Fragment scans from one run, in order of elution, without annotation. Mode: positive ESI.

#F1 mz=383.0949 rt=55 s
MZ,intensity
110.0723,31
120.0826,63
140.0681,510
183.1020,93
185.0422,181
221.0424,134
223.0432,31
225.1119,32
252.0768,88
383.0934,999

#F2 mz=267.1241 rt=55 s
MZ,intensity
95.0506,281
120.0811,524
125.0979,387
136.0635,392
143.1085,547
166.0862,999
171.0856,315
207.0992,506
209.0816,609
249.0870,556

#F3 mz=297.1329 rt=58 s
MZ,intensity
83.0506,63
114.0927,70
121.0414,67
139.0521,77
178.0887,56
183.1019,258
239.1258,153
279.1389,89
281.1418,64
297.1374,999

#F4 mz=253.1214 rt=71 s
MZ,intensity
95.0506,60
97.0662,64
109.0652,63
121.0399,222
166.0884,56
193.0836,377
195.1000,60
235.1080,999
236.1105,172
253.1211,495

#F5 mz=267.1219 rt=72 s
MZ,intensity
99.0456,321
99.0819,221
109.0665,281
123.0823,247
125.0612,277
139.0518,302
166.0888,263
207.0991,670
209.0814,443
245.0101,999

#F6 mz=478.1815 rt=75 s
MZ,intensity
113.0726,100
115.0876,36
151.0412,68
159.0763,999
160.0821,76
176.1029,799
177.1082,38
193.0834,141
249.1568,122
303.0859,146

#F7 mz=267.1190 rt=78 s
MZ,intensity
95.0507,329
99.0454,367
109.0666,369
139.0521,402
207.0999,690
209.0601,476
209.0815,780
224.1298,300
245.0108,999
249.1241,323

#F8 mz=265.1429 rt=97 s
MZ,intensity
119.0858,630
135.0805,876
159.1168,539
161.0960,592
165.0910,545
175.0753,999
187.1116,649
201.1273,538
203.1066,698
247.1326,755

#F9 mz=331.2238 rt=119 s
MZ,intensity
118.0864,42
123.0442,71
137.0598,44
149.0597,45
169.0494,150
189.1119,50
210.1486,42
228.1593,999
229.1626,165
230.1388,65

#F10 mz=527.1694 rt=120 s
MZ,intensity
140.0700,78
211.0752,223
212.0788,73
220.0703,79
283.1518,66
311.1271,116
329.0840,136
465.1736,115
467.1519,62
527.1733,999

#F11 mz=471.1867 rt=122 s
MZ,intensity
185.0422,33
201.0372,23
234.0860,159
235.0914,34
259.0784,54
277.1044,25
323.1158,35
425.1477,30
441.1735,45
471.1834,999

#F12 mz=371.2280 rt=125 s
MZ,intensity
84.0460,126
86.0980,259
89.0613,999
95.0508,86
99.0447,96
123.0459,112
132.1040,110
133.0879,610
177.1151,166
326.1705,64

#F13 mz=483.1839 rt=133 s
MZ,intensity
137.0597,12
138.0634,5
184.0758,6
215.1391,8
275.0727,5
303.0864,5
335.1012,6
351.1402,6
483.1838,999

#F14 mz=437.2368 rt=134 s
MZ,intensity
84.0822,14
95.0496,16
109.0663,14
137.0615,16
139.0405,13
139.0519,33
151.0410,13
195.0789,15
421.1935,12
437.2363,999

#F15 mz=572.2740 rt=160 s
MZ,intensity
163.0752,198
167.0702,999
168.0737,111
181.0494,235
181.0883,89
193.0859,254
355.1536,129
387.1801,100
405.1905,235
406.1934,69

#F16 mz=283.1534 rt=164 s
MZ,intensity
97.0652,161
99.0444,999
123.0805,117
125.0599,145
137.0961,113
165.0909,198
183.1014,236
207.1015,104
265.1427,108
283.1514,800

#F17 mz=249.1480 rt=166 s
MZ,intensity
93.0703,242
99.0444,224
109.0650,237
123.0806,265
131.0856,226
133.1012,235
159.0803,275
187.0753,237
191.1086,275
249.1505,999

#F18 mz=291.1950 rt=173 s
MZ,intensity
95.0859,693
99.0445,999
107.0858,907
109.0652,790
123.0806,916
125.0962,786
127.1119,740
149.0960,606
163.1116,704
275.1106,577

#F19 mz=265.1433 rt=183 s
MZ,intensity
95.0496,256
99.0444,406
109.0651,233
119.0857,228
123.0806,259
145.1012,232
191.1064,205
231.1378,222
249.1521,331
265.1416,999

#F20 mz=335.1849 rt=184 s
MZ,intensity
95.0495,47
95.0859,39
99.0444,64
107.0858,46
109.0652,55
123.0805,43
125.0961,53
176.0704,66
221.0783,76
335.1823,999

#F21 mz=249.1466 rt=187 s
MZ,intensity
85.0653,93
93.0713,88
99.0445,97
107.0859,86
109.0651,105
131.0858,90
133.1012,86
145.1011,99
189.1272,85
249.1503,999

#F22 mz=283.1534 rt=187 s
MZ,intensity
99.0445,935
101.0601,456
107.0494,638
109.0651,364
183.1015,660
205.1223,500
223.1325,713
247.1326,643
265.1428,999
283.1571,650

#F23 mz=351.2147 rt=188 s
MZ,intensity
93.0703,556
99.0444,999
109.0651,775
123.0805,658
125.0962,651
153.0909,530
251.1250,619
293.1772,681
333.2068,732
335.1891,548

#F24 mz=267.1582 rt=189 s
MZ,intensity
99.0444,296
105.0338,216
123.0806,300
123.1170,237
151.0753,252
183.1016,393
209.1170,274
233.1534,244
249.1522,298
267.1563,999

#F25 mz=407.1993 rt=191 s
MZ,intensity
95.0496,51
95.0860,57
99.0445,92
107.0858,67
109.0650,66
123.0806,73
125.0962,80
251.1253,75
389.1917,84
407.2015,999

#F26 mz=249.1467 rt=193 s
MZ,intensity
85.0653,176
93.0704,190
99.0444,205
105.0702,158
109.0650,137
123.0805,148
125.0963,139
133.1012,173
135.0805,144
249.1501,999

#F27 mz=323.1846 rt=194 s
MZ,intensity
95.0860,84
99.0444,170
107.0858,89
109.0650,104
121.1013,92
123.0805,115
135.0804,94
163.1116,112
181.0520,111
323.1822,999

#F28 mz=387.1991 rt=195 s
MZ,intensity
99.0445,23
107.0858,22
109.0651,22
123.0806,18
125.0962,20
137.0598,20
167.0701,20
181.0493,32
209.0805,17
387.1987,999

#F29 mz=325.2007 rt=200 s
MZ,intensity
76.0399,607
81.0704,623
93.0703,673
95.0860,688
99.0445,999
107.0859,774
109.0651,673
123.0806,709
125.0962,842
325.2042,637

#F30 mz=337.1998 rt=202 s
MZ,intensity
93.0704,91
95.0497,97
95.0859,120
99.0444,122
107.0858,96
109.0650,121
123.0806,124
125.0963,107
153.0910,99
337.1981,999

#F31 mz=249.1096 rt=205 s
MZ,intensity
85.0653,860
93.0704,929
99.0445,999
105.0702,681
107.0495,699
107.0858,792
109.0651,898
123.0805,880
131.0856,730
133.1013,800

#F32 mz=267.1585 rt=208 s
MZ,intensity
97.0652,410
99.0445,637
107.0859,487
121.1014,518
123.0807,402
183.1015,420
209.1172,421
231.1379,418
249.1487,507
267.1618,999

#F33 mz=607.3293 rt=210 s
MZ,intensity
81.0342,10
83.0497,9
89.0602,17
95.0497,11
109.0663,10
125.0962,8
133.0861,8
184.0757,8
419.2244,16
607.3298,999

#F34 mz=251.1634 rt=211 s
MZ,intensity
93.0703,196
99.0444,111
107.0858,130
109.0650,105
123.0806,136
125.0962,102
133.1012,154
151.1118,111
233.1528,116
251.1618,999

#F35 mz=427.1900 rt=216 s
MZ,intensity
81.0705,635
83.0497,671
93.0704,638
99.0445,999
107.0859,836
109.0651,965
123.0442,784
125.0962,843
151.0390,822
275.1278,662

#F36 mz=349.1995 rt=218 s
MZ,intensity
99.0444,83
101.0601,76
107.0858,54
125.0962,51
175.0730,82
183.1016,61
293.1741,63
315.1951,54
333.2052,70
349.1984,999

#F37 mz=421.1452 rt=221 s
MZ,intensity
93.0703,56
95.0859,52
99.0445,67
107.0859,50
109.0650,49
123.0439,57
123.0806,57
125.0963,64
177.0894,49
421.1454,999

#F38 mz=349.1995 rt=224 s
MZ,intensity
99.0444,57
107.0859,39
109.0663,35
123.0805,32
125.0962,54
183.1017,35
251.1254,35
315.1950,37
333.2051,59
349.1983,999

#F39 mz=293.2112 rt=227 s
MZ,intensity
81.0705,774
93.0704,749
95.0860,770
99.0445,844
99.0809,811
107.0859,876
125.0963,665
151.1117,966
251.1063,999
277.2204,927

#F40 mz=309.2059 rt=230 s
MZ,intensity
95.0860,483
99.0445,670
107.0859,625
123.0807,612
125.0962,614
127.1118,473
151.1117,470
167.0702,502
291.1947,737
309.2092,999

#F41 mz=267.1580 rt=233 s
MZ,intensity
81.0704,171
93.0703,150
95.0860,171
99.0445,200
107.0859,190
121.1014,182
123.0806,158
209.1169,247
249.1481,192
267.1565,999

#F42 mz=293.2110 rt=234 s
MZ,intensity
93.0703,860
95.0860,999
99.0445,965
107.0859,978
123.0806,756
125.0962,764
151.1117,867
275.2050,844
277.2206,830
293.2153,847

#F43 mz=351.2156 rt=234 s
MZ,intensity
93.0704,86
95.0860,100
99.0445,127
107.0859,103
109.0652,90
123.0806,108
125.0963,84
153.0910,76
333.2105,80
351.2143,999

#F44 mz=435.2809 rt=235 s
MZ,intensity
107.0859,36
109.0651,35
125.0977,41
149.0615,40
167.0701,45
177.0545,46
181.0495,44
209.0802,64
377.2310,55
435.2781,999

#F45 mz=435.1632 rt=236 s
MZ,intensity
125.0962,45
149.0596,37
153.0909,29
167.0702,48
177.0546,43
181.0497,51
208.0727,32
209.0805,56
377.1549,30
435.1636,999

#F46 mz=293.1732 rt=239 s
MZ,intensity
93.0704,509
95.0860,391
99.0445,498
99.0808,532
107.0859,531
123.0434,507
123.0806,443
127.1119,384
235.1317,380
293.1772,999

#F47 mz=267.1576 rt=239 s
MZ,intensity
85.0654,176
95.0860,160
99.0445,275
107.0858,199
109.0650,166
121.1015,168
209.1173,237
231.1380,202
249.1479,255
267.1566,999

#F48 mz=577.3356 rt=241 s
MZ,intensity
89.0602,143
97.0652,127
107.0858,83
111.0807,76
123.0806,97
125.0963,138
133.0861,80
141.0909,123
463.2673,102
577.3350,999

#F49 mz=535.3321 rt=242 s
MZ,intensity
107.0858,49
123.0807,38
125.0962,62
137.0598,47
309.1660,44
335.1829,53
419.2441,42
477.2873,37
517.3208,39
535.3284,999

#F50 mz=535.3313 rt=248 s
MZ,intensity
107.0859,66
125.0962,74
137.0597,45
309.1668,49
335.1822,74
393.2252,57
419.2422,59
477.2823,63
517.3173,54
535.3285,999

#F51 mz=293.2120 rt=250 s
MZ,intensity
81.0705,384
93.0704,591
95.0496,528
95.0860,457
107.0858,549
123.0806,427
127.1118,464
151.1117,777
275.2049,370
293.2156,999

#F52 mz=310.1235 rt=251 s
MZ,intensity
95.0860,46
99.0808,49
100.0219,488
109.1015,48
116.0167,403
118.0323,435
151.1118,46
166.9562,999
223.0186,69
293.2104,116

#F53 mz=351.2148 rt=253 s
MZ,intensity
81.0705,133
93.0713,176
95.0859,136
99.0456,134
107.0859,141
109.0651,108
123.0807,136
125.0978,114
333.2111,97
351.2141,999

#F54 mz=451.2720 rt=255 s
MZ,intensity
93.0704,79
95.0860,86
99.0456,100
107.0860,101
109.1028,77
123.0809,86
125.0963,121
149.0962,96
433.2584,89
451.2685,999

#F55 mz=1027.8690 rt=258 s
MZ,intensity
240.2318,999
241.2351,156
343.2951,240
344.2983,49

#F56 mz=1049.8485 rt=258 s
MZ,intensity
126.0527,164
240.2320,226
241.2352,33
262.2139,174
307.2716,200
308.2748,33
365.2773,999
366.2804,207
707.5649,90
708.5678,38

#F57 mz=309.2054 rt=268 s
MZ,intensity
81.0705,739
93.0704,690
95.0860,729
99.0445,971
107.0858,859
109.1015,601
123.0806,751
135.0804,642
291.1999,999
309.2092,890

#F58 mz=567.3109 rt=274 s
MZ,intensity
89.0602,641
95.0860,644
99.0445,860
107.0858,799
109.0651,695
123.0420,725
123.0805,669
125.0961,963
209.0782,999
407.2028,616

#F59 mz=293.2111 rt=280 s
MZ,intensity
81.0705,755
93.0704,777
95.0860,836
99.0809,670
107.0859,740
133.1012,646
151.1117,999
163.1117,771
275.2002,907
293.2148,938

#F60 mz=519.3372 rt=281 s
MZ,intensity
81.0704,63
93.0703,54
95.0859,68
107.0859,77
109.1015,57
125.0962,76
133.1012,44
147.1166,43
149.0960,46
519.3349,999

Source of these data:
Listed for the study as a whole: Homo sapiens, environmental samples
Acquired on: Orbitrap (Q-Exactive)
Study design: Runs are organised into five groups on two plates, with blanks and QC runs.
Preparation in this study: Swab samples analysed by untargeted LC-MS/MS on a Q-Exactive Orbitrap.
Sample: material: swab
